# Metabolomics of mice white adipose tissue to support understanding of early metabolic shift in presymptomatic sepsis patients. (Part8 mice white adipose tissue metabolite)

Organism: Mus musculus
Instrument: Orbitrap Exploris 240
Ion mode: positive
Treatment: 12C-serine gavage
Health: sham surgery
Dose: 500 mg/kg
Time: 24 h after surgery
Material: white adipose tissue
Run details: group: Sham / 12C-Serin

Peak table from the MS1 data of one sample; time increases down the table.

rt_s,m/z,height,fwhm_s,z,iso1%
118,180.087,8.4e4,4,-,-
119,132.958,2.9e5,48,-,-
119,150.969,1.7e5,53,-,-
119,119.959,1.3e5,6,-,-
119,146.118,1.4e5,20,1,11
119,212.139,1.2e5,3,-,-
121,104.963,7.2e4,53,-,-
122,229.227,8.0e4,4,-,-
123,464.722,5.6e4,31,-,-
124,114.091,2.6e5,30,-,-
125,189.073,2.0e5,18,1,5
126,190.964,2.3e5,4,-,-
126,308.899,1.3e5,6,1,9
126,307.915,6.2e4,4,-,-
126,162.969,5.4e4,4,-,-
130,176.984,1.8e5,4,-,-
130,101.060,1.5e5,5,-,-
132,431.818,6.0e4,48,1,19
134,88.076,2.4e5,20,-,-
134,141.959,1.9e5,7,-,-
134,159.969,8.6e4,8,-,-
134,113.964,6.0e4,7,-,-
136,185.185,8.3e4,5,-,-
140,150.058,2.2e5,4,1,11
140,133.032,6.8e4,4,-,-
147,73.969,2.9e5,37,-,-
148,145.049,1.9e5,5,-,-
148,85.028,1.6e5,5,-,-
148,141.066,6.1e4,4,-,-
148,205.121,5.4e4,4,-,-
151,192.159,7.9e4,4,-,-
152,462.825,1.5e5,111,-,-
154,88.076,2.4e5,82,-,-
158,130.050,2.7e5,4,1,6
160,86.096,2.6e5,6,1,5
161,116.071,2.1e5,7,-,-
164,114.091,2.5e5,91,-,-
168,480.836,5.6e4,109,-,-
169,114.066,6.1e4,97,-,-
170,146.092,2.1e5,4,-,-
171,137.970,8.5e4,141,-,-
172,135.969,4.3e5,124,-,-
172,467.801,7.0e4,112,-,-
173,484.828,1.4e5,112,-,-
174,264.873,3.3e5,115,-,-
176,192.159,1.2e5,5,-,-
186,282.883,1.4e5,115,-,-
194,79.956,1.3e5,121,-,-
195,265.889,5.6e4,114,-,-
199,112.051,5.7e5,3,1,4
200,139.050,1.2e5,5,-,-
200,244.093,3.1e5,6,1,10
202,164.948,6.7e4,139,-,-
209,363.790,6.5e4,113,-,-
214,252.897,7.8e4,128,-,-
214,124.097,6.8e4,5,-,-
215,107.070,3.0e5,6,1,6
215,89.060,1.9e5,7,-,-
215,87.968,5.6e4,145,-,-
215,281.899,9.9e4,114,-,-
221,136.062,1.5e5,7,-,-
221,136.953,8.0e4,92,-,-
221,90.948,7.9e4,130,-,-
224,175.988,5.8e4,135,-,-
225,470.812,6.8e4,109,-,-
225,336.803,5.9e4,112,-,-
226,176.972,2.3e5,206,-,-
226,257.247,1.6e5,310,-,-
226,186.058,5.9e4,7,-,-
230,132.102,1.8e5,6,1,8
230,99.080,1.6e5,6,-,-
230,86.096,1.5e5,7,-,-
232,88.076,2.2e5,13,-,-
233,464.722,6.6e4,112,-,-
234,263.889,2.8e5,114,-,-
236,318.792,7.8e4,113,-,-
240,97.162,2.4e5,2,-,-
240,119.959,1.4e5,120,-,-
241,73.969,3.1e5,110,-,-
241,360.025,7.8e4,7,-,-
241,359.041,7.4e4,8,-,-
241,337.241,1.5e5,4,-,-
241,383.247,1.4e5,4,-,-
241,532.317,1.1e5,3,2,62
241,287.087,9.9e4,6,-,-
241,483.171,6.6e4,4,-,-
241,240.094,5.7e4,5,-,-
242,477.391,3.0e5,4,-,-
242,478.398,1.6e5,3,1,19
242,164.147,1.3e5,4,-,-
242,382.239,1.2e5,5,-,-
242,618.548,1.2e5,3,-,-
242,476.385,9.8e4,4,-,-
242,813.624,9.1e4,3,1,46
242,531.815,9.0e4,3,-,-
242,143.162,7.0e4,5,-,-
242,812.618,6.3e4,3,-,-
242,504.854,6.2e4,3,2,79
242,617.542,6.1e4,3,-,-
242,259.092,5.6e4,6,-,-
243,241.083,1.1e5,6,-,-
244,140.152,3.2e5,6,-,-
244,94.147,1.7e5,6,-,-
244,134.961,9.5e4,114,-,-
246,168.065,7.3e4,10,-,-
246,150.055,6.7e4,10,-,-
248,252.144,1.0e5,27,-,-
249,114.091,2.4e5,9,-,-
250,322.879,7.4e4,179,-,-
251,162.956,2.4e5,119,-,-
251,484.828,1.3e5,11,1,19
251,163.940,1.1e5,108,-,-
251,467.801,8.2e4,11,-,-
251,470.812,8.1e4,10,-,-
251,94.065,5.4e4,8,-,-
251,86.096,2.7e5,6,1,6
251,79.956,1.1e5,10,-,-
252,132.102,3.4e5,6,1,6
252,462.825,1.1e5,11,1,19
252,96.982,5.5e4,10,-,-
253,363.790,7.6e4,86,-,-
253,485.811,7.5e4,9,-,-
253,198.209,5.4e4,3,-,-
254,90.971,1.3e5,189,-,-
254,103.050,9.3e4,11,-,-
255,88.076,2.4e5,16,-,-
255,148.977,1.9e5,81,-,-
255,119.959,1.6e5,30,-,-
256,254.139,1.2e5,6,-,-
256,381.800,6.4e4,85,-,-
256,217.992,1.0e5,5,-,-
256,216.978,7.7e4,5,-,-
257,335.006,3.9e5,3,-,-
257,138.043,2.4e5,4,-,-
257,337.004,1.8e5,3,-,-
257,273.084,1.7e5,3,-,-
257,175.002,1.4e5,4,-,-
258,215.994,2.4e5,5,-,-
258,118.966,1.8e5,40,-,-
258,225.126,9.9e4,6,-,-
260,181.026,3.0e5,3,-,-
262,295.891,7.3e4,82,-,-
262,464.722,6.5e4,85,-,-
262,93.055,5.7e4,9,-,-
262,152.107,5.0e5,6,1,10
262,189.073,4.7e5,10,1,7
262,146.118,4.4e5,10,1,8
262,121.040,4.1e5,3,-,-
262,88.076,2.6e5,16,-,-
262,73.969,2.4e5,4,-,-
262,75.044,1.2e5,10,-,-
262,83.060,9.3e4,49,-,-
262,119.070,7.1e4,12,-,-
262,184.118,5.7e4,7,-,-
263,262.128,4.3e5,3,-,-
263,112.051,2.0e5,4,-,-
265,182.081,3.7e5,3,1,10
265,165.055,1.7e5,3,-,-
265,136.076,9.6e4,4,-,-
267,239.248,1.1e5,2,-,-
269,261.094,1.1e5,3,-,-
269,239.112,8.9e4,3,-,-
270,74.060,3.9e5,9,-,-
270,191.972,3.4e5,150,-,-
270,307.083,2.7e5,3,-,-
271,73.969,2.6e5,31,-,-
271,203.178,1.6e5,2,-,-
271,102.091,1.6e5,3,-,-
271,613.159,9.4e4,3,-,-
272,261.144,3.0e5,3,-,-
272,200.176,3.0e5,3,-,-
272,282.120,9.7e4,2,-,-
272,246.862,6.8e4,87,-,-
272,511.200,7.7e4,2,2,31
273,117.055,2.0e5,4,-,-
273,282.137,6.1e4,3,-,-
276,88.076,2.8e5,5,1,6
277,245.077,4.8e5,3,-,-
277,114.091,3.4e5,21,-,-
277,154.123,1.9e5,3,-,-
277,118.123,1.8e5,3,-,-
277,159.013,1.1e5,108,-,-
277,172.146,1.1e5,3,-,-
277,96.081,1.0e5,3,-,-
277,172.170,9.2e4,4,-,-
277,241.128,5.4e4,6,-,-
277,112.051,1.6e5,10,-,-
277,114.066,6.5e4,38,-,-
280,86.060,2.6e5,4,-,-
280,210.112,1.9e5,9,1,14
280,235.119,6.3e4,4,-,-
280,196.181,4.6e5,3,-,-
280,96.044,1.7e5,40,-,-
280,136.062,1.2e5,23,-,-
283,124.053,1.7e5,3,-,-
284,307.025,3.5e5,3,-,-
284,202.004,2.3e5,3,-,-
284,200.074,9.6e4,4,-,-
284,204.002,8.8e4,3,-,-
284,252.123,2.0e5,9,-,-
284,250.144,1.9e5,8,1,18
285,89.071,8.7e4,80,-,-
286,135.044,6.0e4,8,-,-
287,198.209,1.1e5,3,-,-
287,230.175,9.5e4,3,-,-
287,159.065,7.5e4,3,-,-
288,431.819,8.6e4,46,1,24
289,339.059,8.8e4,2,-,-
289,236.128,3.3e5,11,1,16
289,229.155,1.1e5,3,-,-
289,218.175,8.3e4,3,-,-
291,156.138,5.2e5,3,1,8
291,276.144,1.5e5,2,-,-
293,212.206,1.4e5,4,2,29
293,177.076,8.7e4,19,-,-
294,217.068,9.3e4,19,-,-
296,167.118,5.6e4,4,-,-
297,238.144,2.8e5,16,-,-
297,153.066,9.0e4,3,-,-
297,225.232,8.4e4,3,-,-
297,262.165,5.4e4,3,-,-
298,178.123,1.4e5,11,-,-
300,246.206,2.5e5,3,-,-
300,385.129,2.0e5,3,-,-
300,478.108,9.7e4,3,-,-
302,175.036,5.8e4,312,-,-
302,431.141,9.4e4,4,-,-
303,282.170,7.8e4,8,-,-
303,199.128,5.6e4,3,-,-
304,138.043,3.6e5,3,-,-
304,599.090,3.1e5,3,-,-
304,313.126,2.7e5,3,-,-
304,369.013,1.9e5,3,-,-
304,601.089,1.8e5,3,-,-
304,159.028,9.4e4,4,-,-
304,153.066,8.3e4,3,-,-
304,368.193,7.6e4,3,-,-
304,348.036,2.2e5,4,-,-
304,362.086,1.3e5,3,-,-
307,199.180,3.5e5,9,1,12
307,306.081,3.0e5,3,-,-
307,246.206,1.7e5,3,-,-
307,200.165,7.3e4,3,-,-
307,130.159,6.7e4,15,-,-
309,348.070,6.6e4,3,-,-
309,173.078,2.8e5,3,-,-
309,168.123,2.5e5,3,-,-
309,133.086,2.5e5,3,-,-
309,187.144,1.6e5,4,-,-
311,89.964,2.5e5,46,-,-
311,83.049,6.5e4,39,-,-
311,187.155,5.8e4,6,-,-
312,485.359,3.3e5,3,1,26
312,236.128,3.0e5,10,1,13
312,115.075,1.5e5,30,-,-
313,99.044,4.3e5,3,-,-
313,431.819,7.1e4,25,1,25
313,71.049,6.6e4,5,-,-
314,163.123,6.6e4,3,-,-
315,216.196,8.6e4,2,-,-
315,79.956,6.2e4,26,-,-
316,114.091,3.3e5,42,1,8
316,160.076,2.9e5,3,-,-
316,152.057,1.3e5,7,-,-
316,264.159,6.5e4,4,-,-
317,165.031,3.0e5,8,1,7
318,150.969,6.1e5,50,-,-
318,245.100,4.3e5,23,1,9
318,131.070,1.3e5,9,-,-
318,240.144,1.1e5,7,-,-
318,149.081,8.2e4,39,-,-
318,248.900,5.5e4,53,-,-
321,285.083,4.4e5,3,-,-
321,307.065,2.5e5,3,-,-
321,122.096,8.7e4,8,-,-
321,281.912,5.8e4,53,-,-
321,255.207,9.7e4,3,-,-
323,250.144,2.9e5,7,1,16
323,220.146,1.6e5,3,-,-
323,276.181,6.0e4,3,-,-
323,367.332,5.7e4,3,-,-
323,278.889,5.5e4,27,-,-
324,276.108,1.8e5,10,1,12
324,101.060,1.4e5,36,-,-
326,314.850,7.0e4,61,-,-
326,144.066,1.0e5,143,-,-
328,144.138,2.3e5,4,-,-
328,104.963,1.9e5,70,-,-
328,136.062,1.3e5,11,-,-
328,100.112,1.2e5,95,-,-
328,239.175,6.4e4,4,-,-
329,252.109,3.5e5,5,1,12
329,138.128,3.3e5,4,-,-
329,239.149,2.5e5,3,-,-
329,178.123,6.2e4,15,-,-
330,114.091,3.4e5,10,-,-
330,256.175,1.8e5,3,-,-
331,88.968,1.5e5,117,-,-
331,391.996,1.2e5,5,-,-
331,121.954,8.2e4,209,-,-
331,131.961,7.9e4,120,-,-
331,611.761,6.1e5,2,2,120
331,823.344,6.0e5,2,-,-
331,558.341,5.7e5,2,-,-
331,138.093,4.7e5,3,-,-
331,600.770,4.0e5,2,-,-
331,812.353,3.7e5,2,-,-
331,973.484,3.5e5,3,-,-
331,595.288,3.4e5,3,-,-
331,109.092,3.0e5,3,-,-
331,446.182,2.7e5,3,-,-
331,898.412,2.5e5,4,-,-
331,600.272,2.3e5,2,-,-
331,628.735,2.2e5,3,2,90
331,136.081,2.1e5,3,-,-
331,423.167,2.1e5,3,-,-
331,627.733,2.0e5,3,-,-
331,130.138,1.8e5,3,-,-
331,110.098,1.7e5,2,-,-
331,113.087,1.6e5,3,-,-
331,291.064,1.6e5,4,-,-
331,447.189,1.5e5,3,-,-
331,119.959,1.5e5,95,-,-
331,385.213,1.5e5,2,-,-
331,315.064,1.5e5,3,-,-
331,801.860,1.4e5,2,-,-
331,664.172,1.4e5,3,-,-
331,155.097,1.3e5,3,-,-
331,258.089,1.3e5,3,-,-
331,784.888,1.2e5,3,-,-
331,108.086,1.2e5,3,-,-
331,437.162,1.0e5,3,-,-
331,272.066,1.0e5,3,-,-
331,98.099,8.0e4,3,-,-
331,305.080,7.8e4,3,-,-
331,418.188,6.5e4,3,-,-
331,218.100,6.5e4,3,-,-
331,816.353,6.4e4,5,-,-
331,103.979,5.8e4,100,-,-
332,611.262,2.5e5,3,-,-
332,172.124,2.5e5,3,-,-
332,745.429,2.3e5,3,-,-
332,400.178,2.1e5,3,-,-
332,195.112,2.0e5,4,-,-
332,822.342,1.9e5,3,-,-
332,674.239,1.4e5,3,-,-
332,273.055,1.4e5,3,-,-
332,868.340,1.2e5,3,-,-
332,212.092,1.0e5,3,-,-
332,278.057,8.7e4,3,-,-
332,340.221,8.6e4,3,-,-
332,551.147,6.4e4,3,-,-
332,159.982,5.8e4,7,-,-
332,537.130,5.7e4,3,-,-
332,145.967,5.4e4,5,-,-
333,225.196,1.8e5,2,-,-
333,296.043,1.2e5,5,-,-
333,406.012,7.7e4,4,-,-
333,405.004,5.5e4,5,-,-
333,268.104,6.0e4,7,-,-
334,209.102,4.0e5,3,-,-
334,100.076,2.3e5,32,-,-
334,265.079,1.3e5,4,-,-
334,231.084,8.8e4,4,-,-
334,163.096,8.7e4,4,-,-
334,191.091,7.2e4,3,-,-
334,127.050,6.2e4,6,-,-
335,120.081,6.1e5,3,1,8
335,208.133,2.8e5,5,1,13
335,184.170,1.3e5,3,-,-
335,247.115,6.6e4,3,-,-
336,384.772,5.4e5,3,2,46
336,114.091,3.2e5,3,-,-
336,256.850,1.1e5,3,-,-
337,300.217,4.7e5,3,-,-
337,221.170,4.0e5,3,-,-
337,114.066,7.1e4,110,-,-
337,119.090,6.2e4,66,-,-
337,222.149,2.5e5,4,1,11
337,163.977,2.3e5,120,-,-
337,173.081,6.5e4,3,-,-
338,359.104,2.6e5,3,-,-
338,264.159,1.6e5,3,-,-
338,263.889,1.5e5,65,-,-
338,149.961,1.1e5,134,-,-
338,234.177,8.0e4,3,-,-
338,241.155,6.5e4,5,-,-
338,485.811,6.3e4,42,-,-
338,114.055,6.1e4,155,-,-
339,467.348,1.1e5,3,-,-
339,136.112,9.8e4,9,-,-
339,128.143,5.8e4,6,-,-
340,180.102,1.0e5,6,-,-
340,220.064,8.8e4,4,-,-
341,217.105,5.1e5,4,-,-
341,177.112,4.7e5,4,-,-
341,151.096,4.1e5,16,1,5
341,107.070,2.5e5,5,-,-
341,212.149,1.1e5,4,-,-
341,127.075,1.1e5,4,-,-
